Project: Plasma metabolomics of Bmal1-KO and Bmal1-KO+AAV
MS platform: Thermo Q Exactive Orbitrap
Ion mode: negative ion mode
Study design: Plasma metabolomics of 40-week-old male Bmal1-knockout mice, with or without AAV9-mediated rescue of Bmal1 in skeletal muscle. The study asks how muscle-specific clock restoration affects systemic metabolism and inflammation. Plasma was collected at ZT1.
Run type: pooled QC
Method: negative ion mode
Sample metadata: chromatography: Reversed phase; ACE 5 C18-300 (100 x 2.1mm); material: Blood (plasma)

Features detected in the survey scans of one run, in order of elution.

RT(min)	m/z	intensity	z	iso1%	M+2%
8.39	294.953	3.3e4	-	-	-
8.39	233.006	2.4e4	-	-	-
8.40	92.007	8.5e4	-	-	-
8.40	427.221	2.8e4	1	41	-
8.40	426.216	2.6e4	-	-	-
8.42	93.007	3.8e4	-	-	-
8.43	213.075	6.5e4	-	-	-
8.43	277.038	3.3e4	-	-	-
8.43	300.104	3.0e4	1	22	-
8.43	297.085	7.2e4	1	17	-
8.43	259.028	2.3e4	-	-	-
8.44	323.044	1.4e5	1	16	6
8.44	413.013	3.3e4	-	-	-
8.44	186.113	1.2e5	1	11	-
8.44	213.964	4.1e4	-	-	-
8.45	217.054	5.4e4	-	-	-
8.45	193.926	1.9e4	-	-	-
8.46	200.130	2.5e4	-	-	-
8.47	467.066	3.7e4	-	-	-
8.49	176.960	2.5e4	-	-	-
8.50	226.966	9.1e4	-	-	-
8.51	520.910	4.1e4	-	-	-
8.51	582.880	1.9e4	-	-	-
8.51	310.931	6.8e4	-	-	-
8.52	304.914	2.0e4	-	-	-
8.53	247.118	3.1e4	-	-	-
8.54	362.941	2.7e4	1	23	-
8.54	130.984	7.9e4	-	-	-
8.54	306.919	3.9e4	-	-	-
8.54	201.113	3.9e4	1	9	-
8.55	238.931	5.0e4	-	-	-
8.55	229.098	1.4e5	1	14	-
8.55	255.085	5.8e4	1	14	-
8.55	232.117	5.1e4	1	20	-
8.55	212.979	2.9e4	-	-	-
8.55	297.084	2.1e4	-	-	-
8.56	125.097	7.6e4	1	11	-
8.56	168.989	4.5e4	-	-	-
8.56	227.092	2.3e4	-	-	-
8.57	104.954	7.8e4	-	-	-
8.58	203.129	2.1e4	-	-	-
8.58	199.097	4.2e4	-	-	-
8.59	374.906	1.9e4	-	-	-
8.59	115.076	2.1e4	-	-	-
8.60	287.103	7.7e4	1	20	-
8.61	326.903	2.6e4	-	-	-
8.61	394.891	2.4e4	-	-	-
8.61	215.092	5.5e4	-	-	-
8.61	161.082	3.1e4	-	-	-
8.61	189.077	2.7e4	-	-	-
8.62	111.008	1.2e5	1	6	8
8.62	173.009	9.7e4	-	-	-
8.62	481.001	3.6e4	-	-	-
8.62	406.997	2.5e4	-	-	-
8.63	185.082	1.6e5	1	10	-
8.63	413.013	1.1e5	1	11	3
8.63	217.108	4.8e4	1	13	-
8.63	381.002	2.4e4	-	-	-
8.63	253.069	2.2e4	-	-	-
8.64	305.096	1.4e5	1	21	-
8.64	373.083	2.1e4	-	-	-
8.65	207.931	1.0e5	-	-	-
8.65	180.899	5.3e4	-	-	-
8.65	258.916	5.3e4	-	-	-
8.65	206.101	4.4e4	-	-	-
8.65	136.910	3.8e4	-	-	-
8.65	172.958	3.6e4	-	-	-
8.65	170.871	2.9e4	-	-	-
8.65	160.842	2.9e4	-	-	-
8.65	188.933	2.7e4	-	-	-
8.65	144.943	2.7e4	-	-	-
8.65	182.896	2.0e4	-	-	-
8.65	240.911	1.9e4	-	-	-
8.66	384.935	8.1e4	-	-	-
8.66	231.123	2.0e4	-	-	-
8.66	316.947	1.7e5	-	-	-
8.66	452.923	6.1e4	-	-	-
8.67	446.906	3.0e4	-	-	-
8.67	514.893	2.7e4	-	-	-
8.68	83.036	3.8e4	-	-	-
8.69	206.101	2.2e4	-	-	-
8.70	197.963	7.7e4	-	-	-
8.70	146.966	6.0e4	-	-	-
8.70	224.999	4.4e4	-	-	-
8.70	205.014	3.2e4	-	-	-
8.70	174.002	4.6e4	-	-	-
8.70	247.979	1.9e4	-	-	-
8.71	160.842	4.7e4	-	-	-
8.71	241.962	4.6e4	-	-	-
8.71	399.993	2.5e4	-	-	-
8.71	452.009	3.6e4	-	-	-
8.71	317.039	3.4e4	-	-	-
8.71	391.041	2.8e4	-	-	-
8.71	159.006	6.6e4	-	-	-
8.71	368.044	2.9e4	-	-	-
8.71	132.030	2.8e4	-	-	-
8.71	73.064	2.0e4	-	-	-
8.72	232.447	4.6e4	-	-	-
8.72	362.040	3.9e4	-	-	-
8.72	281.067	3.0e4	-	-	-
